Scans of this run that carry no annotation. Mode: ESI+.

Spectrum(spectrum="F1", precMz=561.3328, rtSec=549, ions=[
    (90.9813, 122),
    (108.9879, 115),
    (109.0987, 108),
    (226.9413, 210),
    (282.2769, 295),
    (310.3175, 230),
    (334.1609, 146),
    (421.9131, 112),
    (457.2723, 149),
    (515.3179, 152),
    (559.2756, 132),
    (559.3836, 999),
    (559.5159, 799),
    (561.3281, 948)
])

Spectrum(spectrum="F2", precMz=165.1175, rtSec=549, ions=[
    (83.0593, 140),
    (83.0918, 63),
    (84.0434, 44),
    (107.0602, 84),
    (123.0894, 65),
    (124.0861, 999),
    (125.0689, 174),
    (125.8631, 44),
    (126.0728, 38),
    (148.0930, 78),
    (149.0823, 42),
    (165.1174, 394)
])

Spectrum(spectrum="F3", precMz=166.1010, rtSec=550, ions=[
    (81.0428, 58),
    (82.0652, 20),
    (83.0599, 21),
    (84.0434, 38),
    (107.0557, 21),
    (121.0772, 19),
    (123.0731, 29),
    (124.0867, 847),
    (125.0718, 97),
    (125.0869, 75),
    (148.0851, 113),
    (166.0976, 999)
])

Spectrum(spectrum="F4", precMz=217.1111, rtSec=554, ions=[
    (80.9467, 507),
    (82.9475, 365),
    (90.9760, 999),
    (118.0635, 277),
    (148.0900, 174),
    (149.0810, 190),
    (158.9645, 388),
    (159.0686, 246),
    (189.1142, 277),
    (198.1043, 166),
    (200.1008, 293),
    (200.1265, 143),
    (201.1396, 238),
    (215.0891, 254)
])

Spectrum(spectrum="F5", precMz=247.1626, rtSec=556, ions=[
    (80.9436, 48),
    (124.0543, 28),
    (124.0864, 999),
    (125.0888, 103),
    (143.9889, 21),
    (148.0888, 115),
    (164.1170, 24),
    (165.1137, 78),
    (174.0250, 23),
    (182.1055, 23),
    (189.1165, 63),
    (247.1635, 262)
])

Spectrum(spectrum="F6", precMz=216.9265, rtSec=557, ions=[
    (80.9497, 837),
    (90.9740, 999),
    (95.0592, 187),
    (119.0592, 179),
    (135.0751, 171),
    (159.0861, 195),
    (163.1015, 260),
    (173.1122, 195),
    (176.0919, 179),
    (177.0806, 154),
    (192.9731, 187),
    (198.0872, 138)
])

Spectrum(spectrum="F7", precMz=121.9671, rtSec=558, ions=[
    (95.0604, 49),
    (105.0691, 83),
    (121.9677, 999)
])

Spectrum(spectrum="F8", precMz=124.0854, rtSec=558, ions=[
    (83.0611, 12),
    (84.0434, 8),
    (92.9752, 5),
    (124.0869, 999)
])

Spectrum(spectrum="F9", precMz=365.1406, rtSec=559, ions=[
    (90.9767, 84),
    (95.0489, 9),
    (158.9658, 75),
    (162.9983, 8),
    (184.8887, 16),
    (226.9512, 101),
    (233.0277, 9),
    (243.1040, 19),
    (258.2127, 11),
    (295.8938, 9),
    (297.1388, 9),
    (307.2303, 9),
    (363.1324, 10),
    (365.1358, 999)
])

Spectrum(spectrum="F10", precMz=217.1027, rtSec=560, ions=[
    (80.9485, 186),
    (90.9547, 44),
    (90.9780, 124),
    (152.1170, 39),
    (160.0915, 24),
    (162.1125, 39),
    (176.1061, 41),
    (177.1144, 32),
    (178.1341, 23),
    (189.1372, 35),
    (217.1032, 999)
])

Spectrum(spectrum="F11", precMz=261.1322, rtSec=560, ions=[
    (90.9769, 116),
    (123.0414, 57),
    (123.0920, 51),
    (126.0276, 116),
    (177.1054, 70),
    (190.9983, 59),
    (203.0642, 78),
    (217.1425, 46),
    (228.8935, 54),
    (235.9932, 67),
    (259.1197, 65),
    (261.1323, 999)
])

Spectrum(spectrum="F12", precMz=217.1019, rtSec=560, ions=[
    (80.9481, 999),
    (82.9455, 616),
    (90.9769, 243),
    (131.0884, 139),
    (153.9793, 139),
    (165.0363, 191),
    (174.0921, 191),
    (175.1140, 165),
    (188.2250, 200),
    (189.1225, 243),
    (191.0429, 260),
    (202.1065, 347),
    (202.1325, 165)
])

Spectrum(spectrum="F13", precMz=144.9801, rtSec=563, ions=[
    (121.9653, 999),
    (123.9629, 54),
    (131.9610, 156),
    (144.9805, 237)
])

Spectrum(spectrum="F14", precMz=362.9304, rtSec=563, ions=[
    (90.9762, 520),
    (158.9620, 578),
    (170.0414, 67),
    (170.9557, 73),
    (173.0918, 70),
    (182.1228, 85),
    (191.8851, 97),
    (226.9512, 999),
    (238.0517, 70),
    (292.1252, 73),
    (341.1493, 85),
    (360.3926, 88),
    (361.1433, 354),
    (361.1924, 139)
])

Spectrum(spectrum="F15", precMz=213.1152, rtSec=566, ions=[
    (125.0608, 49),
    (146.0854, 45),
    (178.8535, 56),
    (187.0432, 58),
    (188.0814, 49),
    (190.9859, 42),
    (213.1129, 999)
])

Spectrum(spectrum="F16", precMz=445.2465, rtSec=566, ions=[
    (140.9759, 152),
    (206.9882, 129),
    (217.9392, 135),
    (233.0150, 135),
    (330.9936, 105),
    (333.1235, 122),
    (381.1851, 115),
    (397.1381, 102),
    (399.2344, 230),
    (399.9415, 108),
    (400.2361, 122),
    (443.2310, 169),
    (443.2734, 223),
    (443.3299, 999)
])

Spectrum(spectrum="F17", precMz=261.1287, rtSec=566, ions=[
    (90.9777, 113),
    (126.0287, 158),
    (134.9963, 65),
    (148.0818, 65),
    (158.9675, 59),
    (175.0606, 76),
    (179.1197, 59),
    (217.1356, 54),
    (219.1402, 68),
    (221.1017, 65),
    (236.1518, 62),
    (256.8923, 79),
    (259.1366, 56),
    (261.1304, 999)
])

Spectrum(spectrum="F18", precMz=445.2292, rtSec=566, ions=[
    (90.9782, 196),
    (120.9877, 101),
    (147.0115, 133),
    (237.1916, 101),
    (313.0201, 101),
    (315.0986, 125),
    (343.1647, 142),
    (371.1639, 104),
    (371.2363, 136),
    (389.1613, 172),
    (399.2287, 210),
    (443.2236, 151),
    (443.2695, 302),
    (443.3336, 999)
])

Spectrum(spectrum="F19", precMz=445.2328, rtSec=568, ions=[
    (100.1106, 57),
    (147.0343, 62),
    (183.0649, 46),
    (184.8911, 49),
    (226.9481, 72),
    (242.9270, 84),
    (278.0461, 57),
    (371.1614, 113),
    (389.1676, 91),
    (399.2311, 57),
    (410.2413, 59),
    (443.2993, 181),
    (443.3358, 471),
    (445.2364, 999)
])

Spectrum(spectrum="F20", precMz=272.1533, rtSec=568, ions=[
    (135.0018, 222),
    (148.0508, 77),
    (188.0607, 102),
    (188.1014, 91),
    (190.0948, 80),
    (190.1145, 88),
    (205.0413, 102),
    (213.1141, 142),
    (230.1427, 541),
    (231.1358, 145),
    (232.1245, 102),
    (254.0792, 74),
    (270.2775, 162),
    (272.1523, 999)
])

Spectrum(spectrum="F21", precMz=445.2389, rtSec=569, ions=[
    (100.1144, 39),
    (104.9892, 54),
    (158.9585, 60),
    (170.0344, 68),
    (175.9508, 42),
    (226.9463, 90),
    (345.0729, 47),
    (351.9838, 57),
    (389.1755, 119),
    (400.2309, 54),
    (442.3364, 50),
    (443.2191, 74),
    (443.3351, 387),
    (445.2386, 999)
])

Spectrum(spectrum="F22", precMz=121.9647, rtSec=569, ions=[
    (95.0862, 74),
    (121.9660, 999)
])

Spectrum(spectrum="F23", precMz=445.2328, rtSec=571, ions=[
    (101.9930, 47),
    (158.9627, 45),
    (180.0721, 44),
    (217.9527, 44),
    (259.0359, 58),
    (277.0529, 57),
    (313.1628, 69),
    (315.0946, 112),
    (389.1748, 69),
    (399.2246, 51),
    (442.9934, 44),
    (443.2292, 141),
    (443.3371, 493),
    (445.2352, 999)
])

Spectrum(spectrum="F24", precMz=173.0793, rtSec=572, ions=[
    (87.9711, 83),
    (112.0170, 77),
    (130.0641, 247),
    (133.0789, 65),
    (157.0726, 49),
    (173.0784, 999)
])

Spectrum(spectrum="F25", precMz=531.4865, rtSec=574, ions=[
    (90.9782, 165),
    (91.9793, 84),
    (155.9671, 86),
    (158.9620, 200),
    (177.1407, 100),
    (181.0869, 95),
    (226.9482, 486),
    (235.9638, 105),
    (294.9371, 84),
    (466.2304, 100),
    (484.8808, 108),
    (529.3710, 95),
    (529.5413, 95),
    (531.4824, 999)
])

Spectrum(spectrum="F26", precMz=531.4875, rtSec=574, ions=[
    (80.9466, 34),
    (90.9780, 37),
    (158.9621, 33),
    (181.0896, 24),
    (191.0215, 22),
    (216.9258, 25),
    (220.0607, 22),
    (226.9488, 155),
    (231.0731, 24),
    (294.9394, 23),
    (326.9916, 34),
    (436.9385, 52),
    (465.7030, 33),
    (531.4855, 999)
])

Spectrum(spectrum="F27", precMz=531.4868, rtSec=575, ions=[
    (90.9773, 60),
    (158.1529, 14),
    (158.9636, 62),
    (169.0359, 14),
    (191.0158, 19),
    (216.9216, 24),
    (226.9505, 157),
    (237.2320, 13),
    (263.9524, 15),
    (283.1648, 13),
    (317.1501, 15),
    (368.9470, 18),
    (529.3273, 22),
    (531.4866, 999)
])

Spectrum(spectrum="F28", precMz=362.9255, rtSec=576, ions=[
    (90.9757, 439),
    (148.9334, 104),
    (158.9647, 794),
    (182.9624, 108),
    (193.9889, 97),
    (226.9517, 999),
    (243.1024, 205),
    (249.1817, 101),
    (263.0464, 119),
    (264.1323, 97),
    (295.0126, 111),
    (361.1398, 108),
    (361.1713, 144),
    (361.2062, 129)
])

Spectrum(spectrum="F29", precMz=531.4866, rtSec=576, ions=[
    (90.9782, 68),
    (104.0073, 31),
    (148.0084, 18),
    (158.9624, 52),
    (195.9699, 25),
    (226.9507, 193),
    (228.9560, 25),
    (282.2823, 33),
    (312.9904, 24),
    (362.9294, 20),
    (393.2256, 20),
    (529.3215, 36),
    (529.3853, 27),
    (531.4855, 999)
])

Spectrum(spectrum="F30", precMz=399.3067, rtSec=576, ions=[
    (148.0102, 36),
    (151.9795, 42),
    (164.0800, 48),
    (180.1257, 79),
    (184.8884, 69),
    (209.0746, 45),
    (230.9765, 45),
    (257.0806, 50),
    (294.9364, 40),
    (295.1902, 47),
    (296.9013, 39),
    (352.7723, 45),
    (397.2943, 144),
    (399.3065, 999)
])

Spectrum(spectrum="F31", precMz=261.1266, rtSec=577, ions=[
    (82.9426, 36),
    (90.9776, 132),
    (126.0232, 77),
    (158.9656, 52),
    (160.0916, 29),
    (162.0752, 34),
    (165.0857, 39),
    (192.1245, 45),
    (203.1539, 32),
    (219.1228, 36),
    (243.1274, 39),
    (245.1543, 32),
    (261.1281, 999)
])

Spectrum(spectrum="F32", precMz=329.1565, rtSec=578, ions=[
    (90.9752, 289),
    (91.9696, 54),
    (149.0125, 79),
    (149.0595, 160),
    (173.1241, 61),
    (175.9997, 61),
    (181.0832, 54),
    (189.1156, 63),
    (197.0758, 167),
    (205.0697, 61),
    (207.1224, 70),
    (240.2692, 72),
    (267.1535, 56),
    (329.1568, 999)
])

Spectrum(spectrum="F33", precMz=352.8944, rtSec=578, ions=[
    (80.9499, 725),
    (83.0619, 274),
    (90.9763, 588),
    (158.9632, 330),
    (190.0105, 234),
    (216.9236, 999),
    (226.9502, 620),
    (230.1189, 242),
    (275.1299, 274),
    (283.0934, 201),
    (284.8146, 314),
    (288.9189, 201),
    (351.1338, 306),
    (351.1765, 798)
])

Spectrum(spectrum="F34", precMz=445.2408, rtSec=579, ions=[
    (104.0119, 62),
    (107.9680, 69),
    (139.0714, 55),
    (195.9695, 134),
    (245.1160, 52),
    (261.0409, 59),
    (331.9419, 160),
    (333.1024, 65),
    (370.1914, 52),
    (399.2377, 85),
    (443.2246, 85),
    (443.2881, 82),
    (443.3289, 580),
    (445.2388, 999)
])

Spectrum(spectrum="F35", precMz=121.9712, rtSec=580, ions=[
    (82.0670, 999),
    (83.0592, 871),
    (107.0721, 717)
])

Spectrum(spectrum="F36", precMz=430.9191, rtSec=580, ions=[
    (90.9759, 305),
    (101.0730, 129),
    (158.9641, 350),
    (205.1412, 74),
    (212.1363, 84),
    (226.9500, 999),
    (235.9635, 79),
    (311.1072, 77),
    (362.9237, 87),
    (414.2996, 223),
    (428.3042, 201),
    (429.1932, 107),
    (429.2255, 117),
    (429.2908, 555)
])

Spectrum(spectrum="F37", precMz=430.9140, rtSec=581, ions=[
    (87.9762, 104),
    (90.9768, 483),
    (135.0069, 106),
    (158.9618, 183),
    (175.0776, 87),
    (195.8957, 76),
    (201.0881, 87),
    (226.9500, 999),
    (234.0257, 96),
    (312.0512, 79),
    (428.2914, 139),
    (429.2342, 96),
    (429.2866, 385),
    (429.3192, 322)
])

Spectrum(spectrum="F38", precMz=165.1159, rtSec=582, ions=[
    (81.0436, 43),
    (83.0599, 115),
    (84.0474, 80),
    (84.9596, 30),
    (107.0604, 105),
    (120.0806, 40),
    (123.0937, 29),
    (124.0869, 999),
    (125.0479, 27),
    (125.0753, 37),
    (137.0569, 30),
    (138.1064, 49),
    (148.0867, 236),
    (165.1131, 721)
])

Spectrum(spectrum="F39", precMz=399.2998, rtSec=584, ions=[
    (101.0731, 630),
    (122.0751, 630),
    (152.9700, 543),
    (169.0301, 543),
    (194.0488, 500),
    (226.9481, 630),
    (233.0267, 565),
    (250.1341, 521),
    (261.0477, 608),
    (269.0699, 521),
    (273.1415, 673),
    (371.2716, 760),
    (381.3341, 630),
    (397.2905, 999)
])

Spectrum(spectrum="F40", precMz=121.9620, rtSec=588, ions=[
    (104.9537, 57),
    (121.9653, 999)
])

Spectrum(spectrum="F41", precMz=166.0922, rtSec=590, ions=[
    (82.0264, 22),
    (83.0596, 79),
    (84.0436, 23),
    (85.0355, 27),
    (97.0741, 24),
    (107.0568, 41),
    (108.0665, 34),
    (123.0912, 23),
    (124.0871, 999),
    (124.1127, 33),
    (125.0830, 86),
    (140.0393, 37),
    (148.0827, 67),
    (149.0655, 31)
])

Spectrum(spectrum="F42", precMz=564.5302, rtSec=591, ions=[
    (90.9766, 105),
    (170.0305, 107),
    (226.9524, 192),
    (252.2653, 171),
    (264.2685, 999),
    (265.2717, 284),
    (282.2788, 325),
    (528.5035, 136),
    (546.5266, 672),
    (547.5226, 342),
    (561.3268, 253),
    (561.3925, 148),
    (562.3314, 260),
    (562.4042, 103)
])

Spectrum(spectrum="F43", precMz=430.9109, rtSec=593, ions=[
    (90.9777, 247),
    (102.0631, 64),
    (148.0105, 55),
    (158.9651, 333),
    (170.0325, 86),
    (226.9495, 999),
    (228.9475, 69),
    (237.9898, 57),
    (264.0506, 65),
    (369.1777, 65),
    (428.3093, 125),
    (429.1992, 62),
    (429.2787, 268),
    (429.3134, 144)
])

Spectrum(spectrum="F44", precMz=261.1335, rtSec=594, ions=[
    (90.9756, 178),
    (126.0267, 46),
    (139.0964, 47),
    (148.0090, 60),
    (152.0711, 37),
    (152.9686, 47),
    (176.1235, 46),
    (218.1283, 40),
    (219.1207, 53),
    (261.1308, 999)
])

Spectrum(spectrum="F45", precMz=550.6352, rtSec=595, ions=[
    (101.0723, 62),
    (133.0844, 64),
    (148.0098, 168),
    (219.0999, 62),
    (235.9538, 110),
    (238.0753, 62),
    (298.3367, 97),
    (413.9136, 66),
    (415.9757, 75),
    (477.2561, 70),
    (504.9469, 77),
    (547.2845, 68),
    (547.3845, 102),
    (550.6277, 999)
])

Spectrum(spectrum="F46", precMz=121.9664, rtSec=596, ions=[
    (82.0551, 74),
    (94.0659, 59),
    (95.0601, 74),
    (96.0822, 96),
    (121.9669, 999)
])

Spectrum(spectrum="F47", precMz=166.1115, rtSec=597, ions=[
    (83.0607, 45),
    (84.0442, 85),
    (107.0591, 35),
    (124.0650, 43),
    (124.0870, 999),
    (125.0176, 30),
    (125.0815, 46),
    (125.0894, 61),
    (126.0638, 32),
    (126.0949, 28),
    (136.0876, 20),
    (148.0876, 67),
    (149.0818, 42),
    (151.0126, 23)
])

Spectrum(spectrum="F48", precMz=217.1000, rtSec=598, ions=[
    (80.9486, 243),
    (90.9786, 92),
    (134.0689, 37),
    (134.0965, 34),
    (136.0862, 26),
    (148.0122, 43),
    (154.8149, 30),
    (158.9528, 43),
    (176.1163, 33),
    (201.0870, 41),
    (217.1027, 999)
])

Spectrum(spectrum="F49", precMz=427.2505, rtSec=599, ions=[
    (90.9745, 745),
    (151.0794, 283),
    (158.9659, 999),
    (190.9638, 358),
    (226.9524, 820),
    (245.2970, 264),
    (252.8810, 273),
    (259.0001, 481),
    (301.1288, 283),
    (337.1332, 339),
    (425.1564, 368),
    (425.2059, 801),
    (425.2914, 405),
    (425.3419, 302)
])

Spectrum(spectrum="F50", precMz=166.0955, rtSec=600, ions=[
    (83.0597, 25),
    (84.0450, 76),
    (107.0539, 18),
    (119.0865, 20),
    (122.0847, 24),
    (124.0612, 24),
    (124.0870, 713),
    (125.0736, 79),
    (125.0892, 89),
    (148.0859, 38),
    (149.0816, 86),
    (151.0071, 18),
    (166.0962, 999)
])

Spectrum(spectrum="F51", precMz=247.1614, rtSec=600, ions=[
    (80.9475, 65),
    (117.1141, 30),
    (124.0864, 999),
    (125.0923, 77),
    (126.0891, 34),
    (147.0868, 48),
    (164.1098, 33),
    (165.1069, 24),
    (189.1163, 140),
    (190.0969, 30),
    (190.1212, 37),
    (205.1167, 31),
    (231.1305, 38)
])

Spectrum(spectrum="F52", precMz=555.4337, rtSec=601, ions=[
    (145.9388, 324),
    (195.9648, 193),
    (273.1822, 562),
    (327.2309, 375),
    (337.0961, 267),
    (338.1131, 216),
    (343.0444, 182),
    (512.0370, 210),
    (512.9368, 182),
    (552.6360, 340),
    (553.0769, 187),
    (553.3503, 846),
    (553.8518, 698),
    (555.4413, 999)
])

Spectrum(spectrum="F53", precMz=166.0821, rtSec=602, ions=[
    (81.0422, 26),
    (83.0597, 24),
    (84.0425, 78),
    (107.0613, 76),
    (123.9709, 25),
    (124.0868, 999),
    (125.0712, 102),
    (145.9373, 22),
    (148.0838, 87)
])

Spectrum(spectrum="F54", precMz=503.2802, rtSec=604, ions=[
    (147.0122, 170),
    (148.0107, 108),
    (162.1269, 78),
    (212.1093, 92),
    (234.0224, 75),
    (237.9967, 80),
    (271.0784, 85),
    (341.2235, 87),
    (365.1472, 97),
    (457.2729, 90),
    (501.3164, 191),
    (501.3508, 148),
    (501.3864, 200),
    (503.2835, 999)
])

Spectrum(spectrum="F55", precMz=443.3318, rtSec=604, ions=[
    (87.0409, 81),
    (176.0421, 81),
    (191.0251, 187),
    (226.9576, 147),
    (259.0461, 166),
    (263.9442, 98),
    (279.0973, 87),
    (327.0000, 144),
    (331.9462, 223),
    (333.0966, 95),
    (399.2327, 160),
    (441.2500, 119),
    (441.3128, 103),
    (443.3361, 999)
])

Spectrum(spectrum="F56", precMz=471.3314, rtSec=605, ions=[
    (90.9769, 51),
    (132.9887, 42),
    (147.0114, 41),
    (148.0112, 77),
    (159.0805, 41),
    (168.0389, 44),
    (169.0067, 38),
    (170.0311, 60),
    (310.1245, 41),
    (325.1744, 41),
    (337.1107, 158),
    (377.7740, 71),
    (404.9739, 50),
    (471.3288, 999)
])

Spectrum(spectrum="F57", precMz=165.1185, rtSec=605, ions=[
    (81.0495, 68),
    (83.0601, 93),
    (84.0479, 43),
    (110.0859, 72),
    (119.0838, 51),
    (119.9790, 45),
    (123.0887, 49),
    (124.0566, 47),
    (124.0871, 999),
    (125.0742, 55),
    (125.0911, 100),
    (138.0972, 47),
    (147.0905, 79),
    (148.0876, 178)
])

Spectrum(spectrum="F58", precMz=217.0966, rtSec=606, ions=[
    (80.9268, 361),
    (80.9504, 999),
    (82.9479, 513),
    (90.9771, 763),
    (133.0767, 389),
    (136.0912, 500),
    (147.0482, 278),
    (148.9852, 264),
    (174.1050, 389),
    (176.1048, 361),
    (185.0972, 361),
    (189.1099, 319),
    (198.1455, 444),
    (201.1485, 291)
])

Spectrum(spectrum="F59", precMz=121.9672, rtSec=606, ions=[
    (83.0574, 42),
    (107.0685, 58),
    (121.9669, 999)
])

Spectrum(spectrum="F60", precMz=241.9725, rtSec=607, ions=[
    (90.9780, 999),
    (104.0074, 300),
    (106.9502, 333),
    (107.9688, 533),
    (133.9726, 416),
    (157.0353, 383),
    (161.0761, 266),
    (172.9673, 450),
    (173.9896, 766),
    (175.9571, 400),
    (196.9775, 366),
    (214.1108, 300)
])

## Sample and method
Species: Homo sapiens
MS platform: impact
Preparation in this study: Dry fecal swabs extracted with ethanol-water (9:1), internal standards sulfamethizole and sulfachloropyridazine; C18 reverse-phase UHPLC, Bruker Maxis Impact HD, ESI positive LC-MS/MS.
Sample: method: C18 reverse phase, ESI positive, Maxis Impact HD; time: day 12; extract: ethanol-water (9:1); clinical group: healthy; material: feces
Dataset: Malawi Legume Study
MassIVE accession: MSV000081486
